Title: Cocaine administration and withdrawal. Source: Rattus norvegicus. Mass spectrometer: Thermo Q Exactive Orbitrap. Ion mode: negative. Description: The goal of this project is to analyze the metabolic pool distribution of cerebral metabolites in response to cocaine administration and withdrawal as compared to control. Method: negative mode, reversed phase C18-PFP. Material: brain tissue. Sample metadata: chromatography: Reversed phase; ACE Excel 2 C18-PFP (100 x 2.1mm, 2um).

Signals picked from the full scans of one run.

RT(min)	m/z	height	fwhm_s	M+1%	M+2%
6.05	716.6	7.0e3	7	-	-
6.05	746.8	5.6e3	3	-	-
6.05	201.2	5.6e3	5	-	-
6.05	617.8	5.6e3	3	-	-
6.05	727.7	5.5e3	3	-	-
6.05	398.2	1.6e4	2	-	-
6.05	656.5	1.5e4	5	-	-
6.05	565.7	1.5e4	9	-	-
6.05	171.1	1.1e4	4	-	-
6.05	593.6	8.0e3	6	-	-
6.05	586.6	7.2e3	3	-	-
6.05	320.6	6.6e3	3	-	-
6.06	364.5	2.0e4	4	-	-
6.06	907.1	1.1e4	7	-	-
6.06	605.7	8.5e3	4	-	-
6.06	887.7	6.6e3	6	-	-
6.07	902.3	2.2e4	3	-	-
6.07	327.3	1.8e4	2	-	-
6.07	918.9	1.3e4	7	84	-
6.07	726.6	1.2e4	6	-	-
6.07	370.3	8.9e3	4	-	-
6.07	665.4	8.4e3	6	-	-
6.07	861.6	8.3e3	8	-	-
6.07	523.2	6.5e3	5	-	-
6.07	755.7	5.7e3	4	-	-
6.08	770.9	1.7e4	7	-	-
6.08	620.0	1.0e4	6	-	-
6.08	953.3	1.0e4	3	-	-
6.08	650.8	9.5e3	7	-	-
6.08	883.1	9.1e3	4	-	-
6.08	348.3	6.1e3	7	-	-
6.08	361.3	5.4e3	3	-	-
6.08	504.5	5.3e3	6	-	-
6.08	343.3	1.3e4	2	-	-
6.08	778.5	1.2e4	6	-	-
6.08	793.3	1.1e4	3	-	-
6.08	669.1	1.0e4	7	-	-
6.08	689.3	9.0e3	2	-	-
6.08	880.1	8.2e3	4	-	-
6.08	626.4	7.7e3	5	-	-
6.08	602.5	7.7e3	9	-	-
6.08	354.4	6.9e3	4	-	-
6.08	527.5	6.4e3	3	-	-
6.08	430.4	6.3e3	4	-	-
6.08	702.6	5.5e3	3	-	-
6.09	657.6	2.2e4	5	-	-
6.09	917.4	2.1e4	4	-	-
6.09	631.1	2.0e4	3	-	-
6.09	658.7	1.5e4	8	-	-
6.09	398.7	1.5e4	7	35	-
6.09	741.9	1.4e4	4	-	-
6.09	806.5	1.2e4	14	-	-
6.09	685.2	9.4e3	5	58	-
6.09	694.8	8.4e3	5	51	-
6.09	838.2	8.3e3	5	-	-
6.09	440.2	7.0e3	3	-	-
6.09	910.1	6.4e3	4	-	-
6.09	957.3	5.2e3	6	-	-
6.10	925.4	2.8e4	3	-	-
6.10	606.9	2.3e4	10	-	-
6.10	868.2	1.6e4	4	-	-
6.10	681.4	1.2e4	4	-	-
6.10	629.4	1.0e4	13	-	-
6.10	857.6	9.4e3	4	-	-
6.10	298.4	9.0e3	3	-	-
6.10	860.2	8.7e3	3	-	-
6.10	710.3	7.2e3	6	-	-
6.10	375.2	5.6e3	8	-	-
6.10	757.3	2.8e4	2	-	-
6.10	842.5	2.2e4	4	-	-
6.10	771.3	1.4e4	4	-	-
6.10	886.2	1.3e4	10	-	-
6.10	931.3	1.0e4	7	-	-
6.10	756.2	9.4e3	7	-	-
6.10	395.4	6.3e3	3	-	-
6.10	988.4	5.7e3	4	-	-
6.10	357.3	5.6e3	12	-	-
6.11	267.3	2.3e4	2	22	-
6.11	954.6	1.1e4	3	-	-
6.11	259.3	6.3e3	7	-	-
6.11	583.8	5.5e3	2	-	-
6.11	669.6	5.3e3	3	-	-
6.12	429.4	1.6e4	7	-	-
6.12	863.7	1.5e4	6	51	-
6.12	939.8	1.3e4	7	-	-
6.12	916.2	9.2e3	5	-	-
6.12	712.7	8.4e3	3	-	-
6.12	425.3	8.0e3	3	-	-
6.12	465.4	8.0e3	9	-	-
6.12	594.3	7.3e3	3	-	-
6.12	886.7	6.7e3	4	-	-
6.12	889.1	5.6e3	5	-	-
6.13	793.8	1.2e4	3	-	-
6.13	451.6	1.2e4	12	-	-
6.13	638.4	1.1e4	6	-	-
6.13	631.8	8.7e3	2	-	-
6.13	617.7	6.7e3	2	-	-
6.13	431.4	6.7e3	6	-	-
6.13	976.5	5.7e3	5	-	-
6.13	654.5	5.3e3	4	-	-
6.14	845.4	1.4e4	7	-	-
6.14	803.6	1.3e4	7	-	-
6.14	868.9	1.2e4	4	-	-
6.14	709.7	7.6e3	6	-	-
6.14	956.0	5.9e3	4	-	-
6.14	950.1	5.4e3	4	-	-
6.14	567.6	5.3e3	4	-	-
6.14	757.0	2.8e4	14	-	-
6.14	854.4	2.6e4	3	-	-
6.14	351.4	2.1e4	3	-	-
6.14	826.1	2.0e4	12	70	-
6.14	824.3	1.5e4	5	-	-
6.14	716.7	1.5e4	7	-	-
6.14	859.5	1.5e4	4	-	-
6.14	791.5	1.4e4	7	-	-
6.14	953.1	1.1e4	5	-	-
6.14	111.1	9.8e3	11	-	-
6.14	397.1	9.6e3	3	-	-
6.14	725.5	9.2e3	3	-	-
6.14	915.0	7.6e3	2	-	-
6.14	466.5	5.9e3	4	-	-
6.14	671.6	5.4e3	5	-	-
6.14	941.1	5.4e3	5	87	-
6.14	746.4	5.3e3	6	-	-
6.15	373.2	1.4e4	6	-	-
6.15	778.7	1.3e4	7	-	-
6.15	619.5	1.0e4	5	-	-
6.15	776.5	8.6e3	8	-	-
6.15	775.6	7.0e3	7	-	-
6.15	625.3	5.7e3	20	-	-
6.16	825.8	2.9e4	7	-	-
6.16	392.6	1.1e4	6	-	-
6.16	899.9	9.1e3	4	-	-
6.16	754.4	8.6e3	3	-	-
6.16	362.4	8.1e3	5	-	-
6.16	735.4	7.4e3	5	-	-
6.16	219.2	7.0e3	2	-	-
6.16	278.3	6.9e3	5	-	-
6.16	391.5	6.5e3	4	-	-
6.16	926.9	3.0e4	12	-	-
6.16	902.0	2.0e4	5	-	-
6.16	817.1	1.4e4	4	-	-
6.16	891.4	1.3e4	12	-	-
6.16	931.8	1.0e4	4	-	-
6.16	853.6	1.0e4	4	-	-
6.16	730.7	9.2e3	12	-	-
6.16	910.7	6.5e3	4	-	-
6.16	328.7	6.2e3	10	-	-
6.16	654.8	5.6e3	4	-	-
6.17	978.7	1.5e4	5	69	-
6.17	607.1	1.4e4	6	-	-
6.17	696.5	1.4e4	7	-	-
6.17	780.5	8.9e3	3	62	-
6.17	595.4	8.4e3	11	-	-
6.17	686.0	7.2e3	8	-	-
6.17	777.6	6.6e3	9	-	-
6.17	593.7	6.5e3	5	-	-
6.17	308.4	6.4e3	6	-	-
6.18	741.8	1.4e4	6	-	-
6.18	740.6	1.3e4	8	-	-
6.18	892.6	1.3e4	2	-	-
6.18	393.3	1.2e4	3	-	-
6.18	867.5	9.0e3	4	-	-
6.18	422.7	9.0e3	4	-	-
6.18	399.1	8.6e3	4	-	-
6.18	919.9	7.1e3	3	-	-
6.18	394.6	6.7e3	10	-	-
6.18	813.5	6.0e3	6	-	-
6.18	786.2	5.6e3	4	-	-
6.19	305.3	2.6e4	3	-	-
6.19	883.5	2.4e4	6	-	-
6.19	829.3	1.9e4	7	-	-
6.19	115.0	1.4e4	13	-	-
6.19	378.9	8.7e3	3	-	-
6.19	369.4	7.7e3	2	-	-
6.19	727.6	7.6e3	4	-	-
6.19	396.6	6.9e3	3	-	-
6.19	810.2	3.3e4	6	-	-
6.19	825.3	1.2e4	6	-	-
6.19	885.8	9.6e3	6	-	-
6.19	815.6	7.8e3	5	-	-
6.19	772.1	7.5e3	10	-	-
6.19	695.4	7.5e3	8	-	-
6.19	956.4	6.7e3	6	-	-
6.19	628.3	6.3e3	9	-	-
6.19	971.7	5.5e3	4	-	-
6.20	902.6	3.3e4	3	-	-
6.20	856.2	1.4e4	5	-	-
6.20	719.6	1.4e4	8	-	-
6.20	184.1	1.3e4	15	-	-
6.20	651.2	1.2e4	6	-	-
6.20	864.9	1.2e4	8	69	-
6.20	853.1	1.1e4	2	-	-
6.20	739.6	1.1e4	5	-	-
6.20	938.3	1.0e4	5	-	-
6.20	655.5	8.7e3	4	-	-
6.20	899.4	8.1e3	3	-	-
6.20	913.3	8.0e3	2	-	-
6.20	936.8	7.6e3	5	-	-
6.20	753.9	6.7e3	2	-	-
6.20	998.4	5.9e3	2	-	-
6.20	606.2	5.5e3	5	-	-
6.20	811.8	5.4e3	3	-	-
6.20	702.6	5.2e3	7	-	-
6.21	829.6	2.5e4	4	-	-
6.21	953.8	1.5e4	7	-	-
6.21	724.6	1.1e4	3	-	-
6.21	815.2	9.6e3	3	-	-
6.21	792.6	7.7e3	5	-	-
6.21	712.5	6.8e3	3	-	-
6.22	687.6	2.5e4	4	49	-
6.22	798.1	1.9e4	7	74	-
6.22	915.1	1.8e4	4	-	-
6.22	890.2	1.4e4	11	-	-
6.22	877.6	1.4e4	3	-	-
6.22	918.2	1.0e4	6	-	-
6.22	900.5	9.9e3	4	-	-
6.22	951.4	9.7e3	5	-	-
6.22	685.0	9.5e3	5	-	-
6.22	802.4	9.3e3	7	-	-
6.22	776.0	7.7e3	3	-	-
6.22	807.4	6.4e3	7	72	-
6.22	684.0	6.2e3	3	-	-
6.22	855.4	3.2e4	5	-	-
6.22	441.4	2.7e4	2	26	12
6.22	828.2	2.5e4	7	78	-
6.22	846.2	2.1e4	10	49	-
6.22	868.0	1.8e4	9	-	-
6.22	882.0	1.7e4	10	-	-
6.22	738.5	1.6e4	5	-	-
6.22	425.3	1.6e4	3	42	-
6.22	699.6	1.2e4	9	-	-
6.22	697.5	9.4e3	3	-	-
6.22	752.6	7.6e3	9	-	-
6.22	767.7	7.2e3	2	-	-
6.22	663.0	7.1e3	5	-	-
6.22	964.2	6.9e3	4	82	-
6.22	986.1	6.7e3	5	-	-
6.22	534.6	6.4e3	4	-	-
6.22	672.7	6.0e3	4	-	-
6.22	791.8	5.8e3	4	-	-
6.22	955.5	5.5e3	4	-	-
6.22	839.2	5.5e3	8	-	-
6.22	973.3	5.3e3	5	-	-
6.23	823.7	3.1e4	3	38	-
6.23	977.8	2.2e4	6	-	-
6.23	811.1	1.5e4	4	-	-
6.23	816.3	1.4e4	6	-	-
6.23	852.1	1.0e4	6	-	-
6.23	919.5	9.9e3	5	67	-
6.23	862.5	8.6e3	4	-	-
6.23	952.1	8.6e3	5	88	-
6.23	923.5	8.3e3	3	-	-
6.23	898.1	8.1e3	5	65	-
6.23	975.4	7.8e3	4	-	-
6.23	183.1	6.7e3	10	-	-
6.23	726.8	5.7e3	2	-	-
6.23	706.5	5.6e3	3	-	-
6.23	656.2	5.3e3	3	-	-
6.24	884.7	2.1e4	5	-	-
6.24	925.0	2.1e4	2	-	-
6.24	977.2	1.9e4	2	-	-
6.24	916.4	1.9e4	6	-	-
6.24	398.7	1.7e4	3	-	-
6.24	914.0	1.4e4	10	-	-
6.24	887.0	1.3e4	3	61	-
6.24	987.5	9.6e3	4	80	-
6.24	629.6	9.2e3	3	-	-
6.24	912.0	8.5e3	6	-	-
6.24	949.0	8.4e3	4	-	-
6.24	922.5	8.0e3	4	-	-
6.24	753.6	7.9e3	3	76	-
6.24	935.0	7.2e3	3	-	-
6.24	899.9	7.0e3	4	-	-
6.24	713.3	6.5e3	4	-	-
6.24	851.2	6.3e3	3	-	-
6.24	888.8	6.0e3	4	-	-
6.24	748.7	5.9e3	4	72	-
6.24	838.9	5.7e3	3	-	-
6.24	943.1	5.6e3	3	-	-
6.24	849.5	5.2e3	9	-	-
6.25	857.3	2.3e4	3	52	-
6.25	950.2	1.7e4	3	-	-
6.25	881.4	1.4e4	4	-	-
6.25	932.0	1.1e4	5	-	-
6.25	961.0	9.5e3	2	88	-
6.25	805.9	9.3e3	3	-	-
6.25	922.1	8.8e3	4	46	-
6.25	929.8	8.5e3	8	-	-
6.25	948.5	8.3e3	5	-	-
6.25	966.2	8.3e3	5	-	-
6.25	980.2	8.3e3	2	-	-
6.25	814.3	7.5e3	4	-	-
6.25	957.2	7.4e3	6	-	-
6.25	861.7	7.3e3	6	-	-
6.25	959.3	7.2e3	3	-	-
6.25	936.1	7.0e3	6	-	-
6.25	769.4	5.4e3	4	-	-
6.25	771.8	5.3e3	3	-	-
6.25	893.5	1.4e4	4	-	-
6.25	859.8	1.3e4	8	54	-
6.25	864.5	1.2e4	5	-	-
6.25	779.4	1.2e4	3	-	-
6.25	793.5	7.6e3	3	-	-
6.25	960.0	7.4e3	4	-	-
6.25	991.7	6.8e3	3	61	-
6.25	889.7	6.4e3	7	-	-
6.25	944.8	5.4e3	8	-	-
6.25	974.2	5.4e3	5	-	-
6.26	185.0	1.8e4	7	12	-
6.26	946.7	1.2e4	3	-	-
6.26	999.7	1.1e4	5	-	-
6.26	945.6	9.8e3	3	-	-
6.26	356.1	8.9e3	4	-	-
6.26	969.7	6.7e3	4	70	-
6.26	372.8	6.5e3	13	-	-
6.26	968.0	6.2e3	3	-	-
6.26	971.3	6.1e3	3	53	-
6.27	272.8	2.1e4	6	-	-
6.27	250.8	1.7e4	7	-	-
6.27	189.0	1.3e4	7	21	-
6.27	378.8	1.2e4	6	-	-
6.27	930.7	1.0e4	3	-	-
6.27	842.4	9.4e3	1	-	-
6.27	981.1	5.9e3	1	25	-
6.28	484.6	2.8e4	5	-	-
6.28	356.7	2.6e4	6	10	-
6.28	440.7	2.3e4	4	-	-
6.28	334.8	2.3e4	6	-	-
6.28	506.9	1.5e4	4	-	-
6.28	824.8	1.3e4	3	-	-
6.28	612.9	1.1e4	5	-	-
6.28	454.5	7.9e3	1	-	-
6.28	389.7	7.8e3	5	-	-
6.28	498.8	7.0e3	4	-	-
6.28	348.8	6.3e3	4	-	-
6.28	221.0	5.4e3	3	-	-
6.28	958.6	5.2e3	1	-	-
6.28	707.8	5.2e3	2	-	-
6.29	348.0	1.2e4	4	-	-
6.29	590.4	1.0e4	4	-	-
6.29	144.9	9.2e3	7	-	-
6.29	436.9	7.1e3	5	-	-
6.29	295.0	6.6e3	5	-	-
6.29	370.8	1.3e4	5	20	-
6.29	167.0	1.1e4	8	-	-
6.29	286.9	8.8e3	7	-	-
6.29	590.7	8.3e3	5	-	-
6.29	264.7	7.4e3	5	-	-
6.29	206.8	6.4e3	6	-	-
6.30	228.9	1.0e4	6	-	-
6.30	416.9	6.8e3	5	-	-
6.30	432.0	5.7e3	5	-	-
6.31	101.0	1.2e4	10	-	-
6.31	334.2	8.4e3	4	-	-
6.31	367.8	6.1e3	3	-	-
6.32	440.1	8.3e3	3	-	-
6.34	350.8	6.0e3	6	-	-
6.36	267.0	5.6e3	6	-	-
6.44	95.0	1.0e4	34	-	-
